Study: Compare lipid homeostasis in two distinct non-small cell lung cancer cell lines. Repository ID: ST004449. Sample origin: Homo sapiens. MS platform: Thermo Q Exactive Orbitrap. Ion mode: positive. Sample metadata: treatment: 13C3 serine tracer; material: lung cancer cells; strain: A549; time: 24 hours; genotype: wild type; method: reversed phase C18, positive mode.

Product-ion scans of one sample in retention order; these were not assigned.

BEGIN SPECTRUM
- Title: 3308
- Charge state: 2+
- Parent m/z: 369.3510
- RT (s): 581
# ProductMz	Intensity
324.3252	100
369.3492	9
161.1321	7
95.0853	6
147.1164	6
109.1011	5
175.1479	5
83.0853	4
327.0775	4
97.1010	4
END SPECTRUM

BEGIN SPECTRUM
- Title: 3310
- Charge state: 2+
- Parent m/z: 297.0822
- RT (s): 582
# ProductMz	Intensity
299.0609	100
283.0296	19
281.0501	8
END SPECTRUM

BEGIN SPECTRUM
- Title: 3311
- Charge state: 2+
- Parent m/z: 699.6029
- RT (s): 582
# ProductMz	Intensity
384.3257	100
105.0697	84
401.3504	32
417.3459	30
663.5818	30
382.3112	27
399.3321	23
103.1267	22
307.9059	20
104.0184	20
END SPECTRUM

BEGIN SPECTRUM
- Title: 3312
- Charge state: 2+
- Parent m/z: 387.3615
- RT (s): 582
# ProductMz	Intensity
85.0646	100
95.0855	78
64.9773	74
387.3589	74
147.1168	61
222.9653	57
104.9921	56
116.9921	55
149.1326	55
121.1009	54
END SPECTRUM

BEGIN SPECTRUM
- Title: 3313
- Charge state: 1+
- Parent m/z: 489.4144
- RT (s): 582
# ProductMz	Intensity
459.5021	100
272.1963	91
250.2388	90
88.9887	85
67.0892	62
END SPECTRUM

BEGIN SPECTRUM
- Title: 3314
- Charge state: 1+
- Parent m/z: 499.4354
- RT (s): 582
# ProductMz	Intensity
171.0136	100
155.0185	19
239.1122	16
153.0033	14
391.3040	11
475.3960	10
223.1173	6
END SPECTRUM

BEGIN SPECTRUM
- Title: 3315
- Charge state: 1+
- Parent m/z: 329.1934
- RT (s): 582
# ProductMz	Intensity
98.9839	100
164.9202	13
183.0615	11
181.0832	11
255.1196	11
123.0414	10
197.0784	9
129.0185	7
329.1920	7
109.0793	7
END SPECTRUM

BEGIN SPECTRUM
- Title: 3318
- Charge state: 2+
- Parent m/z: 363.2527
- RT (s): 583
# ProductMz	Intensity
149.0230	100
57.0700	87
END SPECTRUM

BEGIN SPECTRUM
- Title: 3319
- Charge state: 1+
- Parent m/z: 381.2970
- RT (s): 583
# ProductMz	Intensity
381.2935	100
179.1850	8
187.1640	7
80.0410	7
119.1213	7
120.9093	6
END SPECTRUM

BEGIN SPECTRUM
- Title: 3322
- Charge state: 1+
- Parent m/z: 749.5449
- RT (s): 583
# ProductMz	Intensity
184.0732	100
86.0963	6
125.0000	5
697.6443	5
END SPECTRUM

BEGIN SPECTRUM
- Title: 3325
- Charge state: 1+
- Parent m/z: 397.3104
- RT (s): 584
# ProductMz	Intensity
397.3097	100
80.9480	23
303.7750	21
END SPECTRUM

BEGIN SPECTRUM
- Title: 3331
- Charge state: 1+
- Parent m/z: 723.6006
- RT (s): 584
# ProductMz	Intensity
723.5977	100
184.0728	14
485.8677	7
592.3700	6
139.1170	5
273.0843	5
311.9377	5
95.0961	5
END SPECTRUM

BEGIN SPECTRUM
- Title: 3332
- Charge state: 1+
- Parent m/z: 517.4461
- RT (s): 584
# ProductMz	Intensity
82.8459	100
180.5068	98
106.8196	94
103.1152	93
166.5450	90
54.1303	83
78.9180	82
54.1464	74
END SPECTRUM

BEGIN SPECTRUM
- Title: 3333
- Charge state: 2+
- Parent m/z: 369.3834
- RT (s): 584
# ProductMz	Intensity
324.3253	100
369.3864	50
95.0852	7
147.1165	6
109.1011	6
161.1324	6
135.1168	6
END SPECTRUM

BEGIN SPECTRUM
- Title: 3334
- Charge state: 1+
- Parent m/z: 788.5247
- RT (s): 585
# ProductMz	Intensity
788.5208	100
738.5725	28
160.9820	26
617.2365	26
297.8693	22
187.1032	21
238.9428	21
60.0557	20
109.1289	19
217.7806	19
END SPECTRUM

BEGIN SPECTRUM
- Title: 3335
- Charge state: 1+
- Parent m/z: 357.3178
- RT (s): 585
# ProductMz	Intensity
95.0157	100
77.0051	15
79.0208	11
61.0105	7
105.0364	6
117.0731	6
123.0418	4
131.0881	4
93.0366	4
END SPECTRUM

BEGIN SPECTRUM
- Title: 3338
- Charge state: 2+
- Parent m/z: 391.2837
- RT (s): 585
# ProductMz	Intensity
149.0230	100
71.0855	12
57.0700	9
167.0335	7
END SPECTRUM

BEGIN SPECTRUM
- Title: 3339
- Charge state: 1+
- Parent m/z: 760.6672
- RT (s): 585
# ProductMz	Intensity
60.0557	100
184.0726	32
695.5126	9
485.3023	9
163.7943	9
177.8317	8
207.7679	8
355.2851	7
103.0617	7
71.9434	6
END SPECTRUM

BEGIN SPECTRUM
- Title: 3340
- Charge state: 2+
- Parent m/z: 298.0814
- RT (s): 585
# ProductMz	Intensity
300.0615	100
284.0302	17
282.0508	10
END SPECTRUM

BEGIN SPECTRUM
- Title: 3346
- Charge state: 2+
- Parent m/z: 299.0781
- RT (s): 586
# ProductMz	Intensity
301.0586	100
285.0278	19
283.0480	10
END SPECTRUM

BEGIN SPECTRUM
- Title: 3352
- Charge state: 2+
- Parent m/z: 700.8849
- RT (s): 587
# ProductMz	Intensity
314.0838	100
264.2673	76
384.3250	27
366.6518	14
226.0681	12
160.4628	12
83.9931	11
385.2625	11
400.7727	11
121.1793	11
END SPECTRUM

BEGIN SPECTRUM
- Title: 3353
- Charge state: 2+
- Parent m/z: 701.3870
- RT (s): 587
# ProductMz	Intensity
384.3251	100
401.3515	41
105.0697	26
314.0842	17
131.0852	16
117.0697	12
355.2999	12
665.5921	6
145.1011	5
END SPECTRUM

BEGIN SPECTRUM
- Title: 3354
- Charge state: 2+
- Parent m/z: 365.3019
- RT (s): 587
# ProductMz	Intensity
203.0521	100
185.0417	44
END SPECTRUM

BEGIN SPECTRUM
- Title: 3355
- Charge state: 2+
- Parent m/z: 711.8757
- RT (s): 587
# ProductMz	Intensity
1087.6862	100
336.0655	88
1088.6761	28
884.6060	27
226.0680	12
132.9866	7
885.5995	7
1400.7422	7
704.5367	6
722.5519	5
END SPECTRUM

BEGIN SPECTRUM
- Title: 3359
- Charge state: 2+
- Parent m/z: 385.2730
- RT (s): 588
# ProductMz	Intensity
67.0542	100
79.0541	88
93.0697	84
91.0540	81
81.0697	75
119.0853	52
95.0854	50
105.0699	44
131.0853	42
107.0852	41
END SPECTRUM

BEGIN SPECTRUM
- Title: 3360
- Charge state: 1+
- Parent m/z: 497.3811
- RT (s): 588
# ProductMz	Intensity
497.3831	100
91.9982	44
491.0095	25
219.8758	25
304.7508	20
70.9067	19
62.9897	17
END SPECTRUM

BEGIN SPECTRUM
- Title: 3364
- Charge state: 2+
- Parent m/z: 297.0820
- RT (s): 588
# ProductMz	Intensity
299.0609	100
283.0297	19
281.0502	9
END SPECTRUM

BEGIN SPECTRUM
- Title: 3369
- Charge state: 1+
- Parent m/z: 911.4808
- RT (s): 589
# ProductMz	Intensity
509.2023	100
911.4764	73
124.9373	69
527.2149	53
198.9740	29
142.9478	29
373.2096	15
825.8371	12
176.9910	10
312.2706	9
END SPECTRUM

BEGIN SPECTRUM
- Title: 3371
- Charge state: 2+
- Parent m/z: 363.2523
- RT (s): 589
# ProductMz	Intensity
149.0230	100
57.0700	88
END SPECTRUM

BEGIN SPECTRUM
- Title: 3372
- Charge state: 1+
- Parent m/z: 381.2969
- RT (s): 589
# ProductMz	Intensity
91.9918	100
214.9873	60
271.8695	49
143.9203	47
145.9357	44
61.0358	39
END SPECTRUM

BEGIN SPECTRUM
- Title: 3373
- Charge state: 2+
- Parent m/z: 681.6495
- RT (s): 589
# ProductMz	Intensity
381.3830	100
264.2678	56
645.6274	49
100.1119	43
265.2713	26
364.3571	23
266.2753	19
314.0846	14
568.1804	14
117.1384	13
END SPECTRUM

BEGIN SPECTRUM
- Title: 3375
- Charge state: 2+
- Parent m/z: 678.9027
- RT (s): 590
# ProductMz	Intensity
264.2677	100
126.0545	28
204.0860	26
186.0757	23
144.0652	20
274.0924	15
138.0545	14
520.5071	10
282.2780	10
252.2680	9
END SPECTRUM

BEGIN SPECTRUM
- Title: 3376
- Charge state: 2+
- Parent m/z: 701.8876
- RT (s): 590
# ProductMz	Intensity
384.3251	100
401.3513	47
105.0696	22
355.2987	18
131.0855	16
117.0698	15
314.0838	12
145.1008	6
665.5933	6
367.2971	5
END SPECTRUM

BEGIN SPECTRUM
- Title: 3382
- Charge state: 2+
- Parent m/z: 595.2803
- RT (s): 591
# ProductMz	Intensity
226.2152	100
110.5483	83
256.4011	82
71.0856	82
165.1843	77
119.0237	74
379.0218	74
418.9638	73
252.9600	71
85.1008	71
END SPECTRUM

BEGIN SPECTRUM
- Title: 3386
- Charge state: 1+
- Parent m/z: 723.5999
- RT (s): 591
# ProductMz	Intensity
723.5994	100
91.9905	8
184.0731	8
668.2039	7
356.3003	6
377.1568	6
272.9935	6
122.9441	5
53.9668	5
END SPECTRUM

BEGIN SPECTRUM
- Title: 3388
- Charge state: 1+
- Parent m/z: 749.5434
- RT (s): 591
# ProductMz	Intensity
184.0731	100
86.0963	9
124.9997	4
END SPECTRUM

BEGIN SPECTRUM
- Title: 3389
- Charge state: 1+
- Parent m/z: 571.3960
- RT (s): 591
# ProductMz	Intensity
571.3961	100
91.9910	9
483.3447	8
202.0740	7
137.1082	7
89.0598	7
173.9022	7
END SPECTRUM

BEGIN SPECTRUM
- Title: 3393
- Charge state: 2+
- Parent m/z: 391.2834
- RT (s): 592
# ProductMz	Intensity
149.0230	100
71.0854	13
57.0699	10
167.0334	6
END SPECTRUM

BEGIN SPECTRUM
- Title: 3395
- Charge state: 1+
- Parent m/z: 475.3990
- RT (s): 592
# ProductMz	Intensity
171.0137	100
332.7271	22
475.3945	21
471.6775	21
424.0172	19
341.3187	18
END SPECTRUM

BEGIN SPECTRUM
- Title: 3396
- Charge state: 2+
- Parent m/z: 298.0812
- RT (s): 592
# ProductMz	Intensity
300.0615	100
284.0304	18
282.0508	10
END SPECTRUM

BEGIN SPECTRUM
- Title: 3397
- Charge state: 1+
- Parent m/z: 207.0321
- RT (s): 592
# ProductMz	Intensity
60.0557	100
81.0696	44
174.1333	43
147.1166	34
154.1972	32
END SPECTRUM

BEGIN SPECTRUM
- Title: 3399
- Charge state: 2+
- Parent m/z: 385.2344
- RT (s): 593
# ProductMz	Intensity
67.0542	100
79.0540	99
91.0540	96
93.0696	91
81.0697	67
385.2323	60
95.0854	55
105.0697	54
119.0851	48
131.0853	44
END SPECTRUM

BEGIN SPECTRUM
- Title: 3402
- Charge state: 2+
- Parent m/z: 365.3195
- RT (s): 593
# ProductMz	Intensity
203.0521	100
185.0417	43
365.3199	16
157.1007	8
159.1163	7
END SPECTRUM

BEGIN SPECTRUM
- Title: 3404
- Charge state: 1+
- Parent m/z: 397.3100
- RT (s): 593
# ProductMz	Intensity
397.3098	100
337.9560	20
345.7947	17
385.2126	17
178.2044	16
269.0931	16
END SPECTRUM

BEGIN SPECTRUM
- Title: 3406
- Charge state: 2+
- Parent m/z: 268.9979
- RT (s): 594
# ProductMz	Intensity
104.9921	100
186.9948	6
62.9817	5
END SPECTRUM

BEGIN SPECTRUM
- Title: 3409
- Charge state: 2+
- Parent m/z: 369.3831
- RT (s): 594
# ProductMz	Intensity
324.3253	100
369.3870	43
161.1321	12
147.1163	11
109.1010	9
95.0855	8
135.1169	7
57.0698	6
97.1008	4
END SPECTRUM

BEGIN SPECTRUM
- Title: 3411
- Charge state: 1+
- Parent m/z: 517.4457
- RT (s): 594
# ProductMz	Intensity
171.0134	100
73.9855	74
83.9626	69
END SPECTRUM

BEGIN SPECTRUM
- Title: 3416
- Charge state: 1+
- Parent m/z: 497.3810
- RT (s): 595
# ProductMz	Intensity
497.3835	100
484.4205	26
91.9902	24
121.0384	22
199.9634	22
111.9783	21
END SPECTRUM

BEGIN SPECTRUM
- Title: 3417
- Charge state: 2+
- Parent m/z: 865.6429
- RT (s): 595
# ProductMz	Intensity
236.2364	100
523.5246	20
254.2474	18
505.5161	11
649.2463	11
297.3999	9
132.4792	9
356.2953	9
86.7441	9
132.4606	9
END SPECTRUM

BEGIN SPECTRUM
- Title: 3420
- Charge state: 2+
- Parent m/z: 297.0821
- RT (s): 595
# ProductMz	Intensity
299.0609	100
283.0298	18
281.0503	9
266.9984	4
END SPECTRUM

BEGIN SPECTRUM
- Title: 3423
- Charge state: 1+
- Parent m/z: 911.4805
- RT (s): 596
# ProductMz	Intensity
509.2021	100
911.4671	18
124.9372	12
527.2040	8
572.6532	8
401.6599	6
900.0253	6
392.2449	6
559.8609	6
355.2770	6
END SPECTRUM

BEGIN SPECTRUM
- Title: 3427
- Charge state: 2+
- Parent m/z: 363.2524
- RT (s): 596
# ProductMz	Intensity
149.0230	100
57.0700	94
END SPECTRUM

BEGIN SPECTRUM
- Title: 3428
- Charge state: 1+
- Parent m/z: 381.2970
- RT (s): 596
# ProductMz	Intensity
229.0013	100
215.8424	92
216.9977	89
91.9970	89
252.3171	82
89.9147	78
67.9149	63
END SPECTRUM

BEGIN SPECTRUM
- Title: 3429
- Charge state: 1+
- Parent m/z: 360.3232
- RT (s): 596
# ProductMz	Intensity
360.3217	100
91.0539	24
268.2992	18
145.0493	13
58.0653	11
85.1011	10
201.9317	9
127.0384	8
135.0173	8
200.9025	7
END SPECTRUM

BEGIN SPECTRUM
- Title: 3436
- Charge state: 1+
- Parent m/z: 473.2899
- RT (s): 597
# ProductMz	Intensity
473.2902	100
313.1631	58
185.0297	49
169.0346	47
171.0139	37
187.0257	33
167.0199	28
153.0398	27
171.0312	23
128.1091	23
END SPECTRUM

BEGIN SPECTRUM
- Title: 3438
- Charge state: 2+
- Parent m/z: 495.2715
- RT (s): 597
# ProductMz	Intensity
495.2705	100
173.0110	22
339.9794	20
364.2466	17
468.3893	16
79.6651	15
389.0115	14
180.9975	14
76.3231	14
107.9178	13
END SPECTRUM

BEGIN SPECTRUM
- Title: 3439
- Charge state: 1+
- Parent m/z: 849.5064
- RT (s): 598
# ProductMz	Intensity
385.2710	100
91.0540	79
93.0697	79
439.6986	77
81.0698	70
491.2997	70
484.9504	68
362.8266	68
67.0543	52
END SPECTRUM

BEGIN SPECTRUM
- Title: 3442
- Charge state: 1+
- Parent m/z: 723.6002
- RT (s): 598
# ProductMz	Intensity
723.5984	100
355.3655	6
184.0736	6
406.0567	6
91.9914	5
216.9237	5
489.9503	5
318.7993	5
END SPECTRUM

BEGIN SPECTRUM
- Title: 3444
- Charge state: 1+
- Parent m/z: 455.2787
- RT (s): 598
# ProductMz	Intensity
185.0294	100
169.0344	84
313.1640	50
153.0395	44
167.0186	38
171.0137	31
151.0239	23
329.1585	13
155.0192	9
153.0034	6
END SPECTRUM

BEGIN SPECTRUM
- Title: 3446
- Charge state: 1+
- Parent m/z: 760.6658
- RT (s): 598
# ProductMz	Intensity
60.0557	100
184.0727	27
593.4343	12
527.0071	12
309.8776	11
492.7623	11
357.6707	10
113.0522	10
369.2754	10
288.2805	9
END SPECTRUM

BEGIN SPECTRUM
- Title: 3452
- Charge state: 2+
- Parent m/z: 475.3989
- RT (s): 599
# ProductMz	Intensity
171.0137	100
155.0186	26
440.6506	22
251.0465	22
307.1089	20
130.0335	20
215.6537	19
215.3787	18
101.7847	17
75.1806	16
END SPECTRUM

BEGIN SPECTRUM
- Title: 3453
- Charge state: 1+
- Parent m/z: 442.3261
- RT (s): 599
# ProductMz	Intensity
104.9921	100
360.3228	16
171.0131	14
172.0135	8
153.0036	4
END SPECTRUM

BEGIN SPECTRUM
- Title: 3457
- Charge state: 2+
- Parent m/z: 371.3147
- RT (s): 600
# ProductMz	Intensity
129.0544	100
111.0439	69
147.0649	48
101.0596	46
71.0855	23
57.0700	20
285.0109	7
268.2629	7
91.0571	6
83.0491	5
END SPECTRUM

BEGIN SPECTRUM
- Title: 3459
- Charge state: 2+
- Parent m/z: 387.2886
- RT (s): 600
# ProductMz	Intensity
67.0541	100
95.0850	85
93.0698	82
91.0540	73
104.9919	69
79.0540	63
81.0698	55
105.0696	44
387.2830	41
183.0620	39
END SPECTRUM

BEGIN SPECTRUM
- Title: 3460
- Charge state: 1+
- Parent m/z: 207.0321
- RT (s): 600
# ProductMz	Intensity
207.0323	100
60.0558	64
64.9772	43
95.0852	41
92.9377	39
144.1629	38
189.0928	36
113.9107	35
53.0495	31
62.9817	31
END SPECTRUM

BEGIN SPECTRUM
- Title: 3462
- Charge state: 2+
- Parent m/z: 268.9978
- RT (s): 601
# ProductMz	Intensity
104.9921	100
186.9950	9
62.9817	4
END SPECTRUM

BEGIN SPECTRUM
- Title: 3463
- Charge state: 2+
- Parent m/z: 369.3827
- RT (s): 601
# ProductMz	Intensity
324.3249	100
369.3828	52
81.0695	11
95.0854	11
161.1318	10
109.1009	8
147.1165	7
57.0700	7
83.0852	6
135.1163	6
END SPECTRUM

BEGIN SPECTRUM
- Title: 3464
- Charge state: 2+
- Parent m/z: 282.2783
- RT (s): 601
# ProductMz	Intensity
300.0615	100
284.0302	26
267.9987	4
END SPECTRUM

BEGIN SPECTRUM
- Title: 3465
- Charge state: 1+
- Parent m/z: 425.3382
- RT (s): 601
# ProductMz	Intensity
425.3400	100
365.1042	17
164.9201	12
371.2780	7
221.9985	7
214.9300	6
121.0872	6
99.9348	5
307.2219	5
120.0504	5
END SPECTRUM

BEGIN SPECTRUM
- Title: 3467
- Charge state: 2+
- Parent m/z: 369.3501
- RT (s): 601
# ProductMz	Intensity
324.3254	100
147.1159	16
369.3469	8
135.1167	8
95.0854	8
161.1321	8
109.1011	7
71.0854	7
81.0698	7
85.1008	5
END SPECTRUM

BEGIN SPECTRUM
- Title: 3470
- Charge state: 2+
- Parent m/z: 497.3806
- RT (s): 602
# ProductMz	Intensity
497.3801	100
333.5677	38
454.8116	28
92.2822	25
69.8022	25
156.5448	25
58.5309	24
120.1075	24
297.8854	23
53.6539	23
END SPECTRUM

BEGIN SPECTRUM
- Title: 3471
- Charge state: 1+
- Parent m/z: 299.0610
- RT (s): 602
# ProductMz	Intensity
285.0272	100
283.0478	48
299.0624	25
91.0571	14
267.0162	11
268.9969	10
284.0292	8
73.0468	8
227.0385	7
91.0626	6
END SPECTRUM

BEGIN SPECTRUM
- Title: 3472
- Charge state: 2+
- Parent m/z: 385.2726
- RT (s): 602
# ProductMz	Intensity
367.3358	100
95.0855	80
324.3245	80
159.1168	60
67.0542	57
81.0697	53
91.0540	51
93.0697	47
105.0696	47
79.0541	44
END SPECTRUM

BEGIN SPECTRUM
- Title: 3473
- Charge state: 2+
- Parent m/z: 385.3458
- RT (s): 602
# ProductMz	Intensity
324.3251	100
367.3366	95
95.0853	71
385.3448	67
159.1167	66
81.0697	64
105.0697	59
67.0541	51
79.0541	46
91.0541	41
END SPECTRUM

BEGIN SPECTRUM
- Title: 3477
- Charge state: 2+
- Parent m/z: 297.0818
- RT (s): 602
# ProductMz	Intensity
299.0609	100
283.0297	20
281.0500	11
END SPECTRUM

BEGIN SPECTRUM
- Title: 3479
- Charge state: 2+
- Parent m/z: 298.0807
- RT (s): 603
# ProductMz	Intensity
300.0615	100
284.0305	20
282.0502	11
END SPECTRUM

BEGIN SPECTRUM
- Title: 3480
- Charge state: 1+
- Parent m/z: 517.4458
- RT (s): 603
# ProductMz	Intensity
94.8920	100
365.2272	81
92.6155	77
52.7221	70
61.5939	69
END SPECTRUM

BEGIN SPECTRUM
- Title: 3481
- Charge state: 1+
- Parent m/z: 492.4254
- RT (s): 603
# ProductMz	Intensity
171.0137	100
475.3977	34
239.1120	26
155.0184	19
391.3040	18
270.2413	16
153.0030	15
223.1172	8
221.1017	6
355.9809	5
END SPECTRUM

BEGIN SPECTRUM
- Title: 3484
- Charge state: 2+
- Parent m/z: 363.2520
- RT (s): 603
# ProductMz	Intensity
149.0231	100
57.0700	84
END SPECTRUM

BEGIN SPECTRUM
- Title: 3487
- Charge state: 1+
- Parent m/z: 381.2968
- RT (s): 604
# ProductMz	Intensity
358.1866	100
222.9594	100
64.9772	87
67.9669	82
54.9538	73
END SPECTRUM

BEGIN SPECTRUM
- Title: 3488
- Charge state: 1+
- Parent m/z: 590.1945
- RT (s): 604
# ProductMz	Intensity
590.1909	100
108.9486	87
274.9996	87
543.5197	77
73.9951	76
148.9942	71
103.0289	65
END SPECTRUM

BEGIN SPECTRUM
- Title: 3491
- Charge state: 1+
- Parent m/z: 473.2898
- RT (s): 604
# ProductMz	Intensity
473.2872	100
407.3127	65
185.0289	63
344.1084	50
171.0318	47
271.8781	42
353.7652	42
169.0355	40
171.0133	36
END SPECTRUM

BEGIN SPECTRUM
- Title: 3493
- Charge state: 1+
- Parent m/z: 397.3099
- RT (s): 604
# ProductMz	Intensity
397.3095	100
91.9982	46
355.0215	30
352.3587	29
379.3127	26
62.9817	25
192.1680	24
239.8424	22
END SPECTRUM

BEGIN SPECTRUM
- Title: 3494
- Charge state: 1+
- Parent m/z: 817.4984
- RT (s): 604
# ProductMz	Intensity
313.2725	100
505.2284	80
433.2288	54
407.2553	49
120.9659	46
385.2712	44
355.1728	35
271.8545	34
452.4308	29
344.1605	26
END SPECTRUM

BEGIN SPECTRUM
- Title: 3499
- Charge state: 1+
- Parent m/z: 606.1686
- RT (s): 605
# ProductMz	Intensity
211.4747	100
163.0021	96
155.4803	93
122.7521	85
136.5500	82
60.4446	73
54.1151	72
64.8938	72
54.7791	71
53.5268	63
END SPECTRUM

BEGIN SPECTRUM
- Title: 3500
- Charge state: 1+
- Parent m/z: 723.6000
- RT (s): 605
# ProductMz	Intensity
723.5993	100
697.5378	7
189.9886	6
268.6622	6
106.3014	5
78.3080	5
53.6820	5
END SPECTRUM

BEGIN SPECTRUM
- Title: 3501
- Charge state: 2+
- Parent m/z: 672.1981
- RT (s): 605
# ProductMz	Intensity
104.9921	100
101.7623	6
77.6132	6
56.8780	6
83.2448	6
301.7702	6
120.7817	5
78.4657	5
68.6231	5
77.3769	5
END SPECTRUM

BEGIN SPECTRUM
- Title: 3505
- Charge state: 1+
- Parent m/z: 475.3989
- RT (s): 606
# ProductMz	Intensity
171.0138	100
153.0038	18
239.1107	17
155.0186	17
325.9897	14
102.9660	14
272.7722	14
END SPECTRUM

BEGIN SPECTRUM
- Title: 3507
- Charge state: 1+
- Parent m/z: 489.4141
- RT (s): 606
# ProductMz	Intensity
91.9920	100
417.2010	63
147.0813	54
53.9016	42
END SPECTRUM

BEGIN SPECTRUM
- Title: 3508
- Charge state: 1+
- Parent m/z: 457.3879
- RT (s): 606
# ProductMz	Intensity
171.0136	100
155.0189	23
153.0032	20
239.1124	7
391.3044	4
END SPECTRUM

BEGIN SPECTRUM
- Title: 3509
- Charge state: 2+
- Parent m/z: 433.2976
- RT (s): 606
# ProductMz	Intensity
229.0009	100
98.9840	79
214.9845	43
213.0063	33
104.9922	31
197.0115	23
186.9950	21
281.1057	19
247.0122	18
283.0834	17
END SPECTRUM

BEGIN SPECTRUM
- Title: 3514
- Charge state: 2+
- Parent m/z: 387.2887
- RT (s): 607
# ProductMz	Intensity
91.0541	100
79.0541	93
93.0696	93
67.0540	92
81.0698	77
105.0697	73
95.0852	71
387.2869	69
119.0853	61
69.0698	56
END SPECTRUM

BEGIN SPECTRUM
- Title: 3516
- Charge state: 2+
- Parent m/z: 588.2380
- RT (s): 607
# ProductMz	Intensity
458.7255	100
448.8473	89
273.6444	88
246.4471	82
74.0177	81
214.7679	80
174.0041	80
140.9190	79
72.2603	77
57.0699	76
END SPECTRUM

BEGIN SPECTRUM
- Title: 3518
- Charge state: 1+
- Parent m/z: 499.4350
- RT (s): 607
# ProductMz	Intensity
171.0137	100
155.0186	21
153.0032	17
239.1121	15
391.3041	9
475.3982	9
223.1176	7
END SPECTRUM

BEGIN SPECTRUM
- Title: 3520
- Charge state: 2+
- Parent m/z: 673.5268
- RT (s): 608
# ProductMz	Intensity
184.0730	100
86.0961	9
124.9998	4
104.9921	4
END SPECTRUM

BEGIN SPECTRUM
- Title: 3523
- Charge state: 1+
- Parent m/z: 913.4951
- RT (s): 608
# ProductMz	Intensity
913.5004	100
124.9374	80
509.2000	73
511.2170	62
529.2252	48
527.2087	39
176.9921	31
756.7996	25
142.9476	24
88.8666	22
END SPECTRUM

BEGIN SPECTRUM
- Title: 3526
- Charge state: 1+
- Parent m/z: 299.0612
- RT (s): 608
# ProductMz	Intensity
285.0275	100
283.0480	47
299.0621	24
268.9953	16
91.0572	12
73.0468	11
267.0172	11
227.0405	7
91.9968	7
174.0453	6
END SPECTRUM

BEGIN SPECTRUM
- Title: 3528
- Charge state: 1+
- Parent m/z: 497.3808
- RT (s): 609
# ProductMz	Intensity
497.3799	100
91.9919	38
351.3606	21
164.9220	20
293.9025	18
62.9024	16
104.9773	15
79.0225	14
END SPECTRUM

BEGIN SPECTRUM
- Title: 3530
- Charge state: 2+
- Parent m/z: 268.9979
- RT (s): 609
# ProductMz	Intensity
104.9921	100
186.9950	9
END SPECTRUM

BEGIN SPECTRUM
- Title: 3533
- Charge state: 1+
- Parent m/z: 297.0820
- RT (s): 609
# ProductMz	Intensity
283.0297	100
281.0502	54
266.9980	17
91.0572	16
225.0426	13
73.0467	13
265.0186	9
END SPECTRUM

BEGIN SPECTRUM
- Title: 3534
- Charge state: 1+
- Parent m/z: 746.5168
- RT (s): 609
# ProductMz	Intensity
746.5150	100
184.0734	28
630.4569	14
549.3448	14
91.9907	11
END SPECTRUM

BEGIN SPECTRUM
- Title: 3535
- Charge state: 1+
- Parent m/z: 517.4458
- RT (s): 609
# ProductMz	Intensity
505.5337	100
336.8974	88
264.7133	84
317.7668	83
123.0414	78
91.9915	77
472.2422	77
344.0001	77
180.9149	73
92.0981	64
END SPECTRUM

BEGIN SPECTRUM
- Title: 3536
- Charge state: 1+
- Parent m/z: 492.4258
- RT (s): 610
# ProductMz	Intensity
171.0137	100
475.3987	35
239.1129	21
153.0025	20
391.3019	19
155.0190	15
223.1171	9
221.1019	5
452.4741	4
END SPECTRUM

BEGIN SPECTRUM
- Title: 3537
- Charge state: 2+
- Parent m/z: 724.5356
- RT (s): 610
# ProductMz	Intensity
222.0968	100
180.0854	82
706.5239	78
60.0557	56
504.5155	45
325.3763	42
60.8290	42
251.3509	39
110.7953	38
77.2925	38
END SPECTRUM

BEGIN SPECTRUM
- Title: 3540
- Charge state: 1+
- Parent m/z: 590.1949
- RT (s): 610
# ProductMz	Intensity
590.1941	100
545.2256	36
423.0002	36
99.1105	30
END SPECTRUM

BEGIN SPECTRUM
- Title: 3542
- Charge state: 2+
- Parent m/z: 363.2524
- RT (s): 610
# ProductMz	Intensity
149.0231	100
57.0700	89
END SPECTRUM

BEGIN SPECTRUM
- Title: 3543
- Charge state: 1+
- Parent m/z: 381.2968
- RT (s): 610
# ProductMz	Intensity
286.9298	100
103.1361	95
END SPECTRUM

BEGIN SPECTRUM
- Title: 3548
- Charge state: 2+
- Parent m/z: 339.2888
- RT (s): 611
# ProductMz	Intensity
339.2888	100
69.0697	62
83.0853	61
95.0853	58
97.1009	43
81.0697	36
57.0700	36
109.1010	35
121.1007	28
57.0336	28
END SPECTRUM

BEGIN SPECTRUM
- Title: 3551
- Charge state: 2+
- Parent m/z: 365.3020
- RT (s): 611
# ProductMz	Intensity
203.0522	100
185.0417	41
END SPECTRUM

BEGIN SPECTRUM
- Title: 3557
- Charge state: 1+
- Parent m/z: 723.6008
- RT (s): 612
# ProductMz	Intensity
723.5993	100
184.0735	17
219.1400	9
483.3005	9
542.2398	8
387.7769	8
694.0538	7
422.9164	7
184.0572	7
355.1631	7
END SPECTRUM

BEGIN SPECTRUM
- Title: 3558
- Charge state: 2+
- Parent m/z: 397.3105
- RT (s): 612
# ProductMz	Intensity
397.3065	100
138.6285	25
122.5312	24
67.1284	23
265.7336	21
239.4374	21
361.5912	20
52.4257	20
50.2467	20
63.5088	19
END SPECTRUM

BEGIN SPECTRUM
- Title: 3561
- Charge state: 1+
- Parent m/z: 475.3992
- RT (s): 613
# ProductMz	Intensity
171.0137	100
153.0034	21
91.9972	16
239.1123	15
155.0189	14
407.3156	13
475.4031	13
117.1056	13
67.0564	10
END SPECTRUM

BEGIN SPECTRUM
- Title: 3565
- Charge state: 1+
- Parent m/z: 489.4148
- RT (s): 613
# ProductMz	Intensity
211.4423	100
447.0990	90
113.8394	88
107.4498	87
71.7477	84
136.3274	82
56.3558	81
50.7779	77
53.7971	72
61.4482	72
END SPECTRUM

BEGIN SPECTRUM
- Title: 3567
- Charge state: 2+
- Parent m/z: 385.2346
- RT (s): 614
# ProductMz	Intensity
67.0542	100
385.2324	92
91.0540	89
93.0697	86
79.0541	83
81.0697	67
105.0696	57
119.0854	57
95.0853	53
131.0852	46
END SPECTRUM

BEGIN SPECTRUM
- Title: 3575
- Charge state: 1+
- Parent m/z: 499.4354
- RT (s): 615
# ProductMz	Intensity
171.0137	100
155.0188	23
153.0032	16
239.1125	16
391.3039	11
475.3967	7
223.1175	5
END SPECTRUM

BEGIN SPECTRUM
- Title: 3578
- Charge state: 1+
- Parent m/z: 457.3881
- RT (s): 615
# ProductMz	Intensity
171.0136	100
155.0186	24
153.0029	20
239.1122	11
137.0084	5
391.3030	4
END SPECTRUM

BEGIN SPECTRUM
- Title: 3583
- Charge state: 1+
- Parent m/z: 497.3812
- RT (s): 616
# ProductMz	Intensity
497.3816	100
272.0946	13
214.8341	13
50.9705	10
END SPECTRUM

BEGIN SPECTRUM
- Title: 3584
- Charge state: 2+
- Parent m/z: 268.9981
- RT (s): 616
# ProductMz	Intensity
104.9921	100
186.9948	8
END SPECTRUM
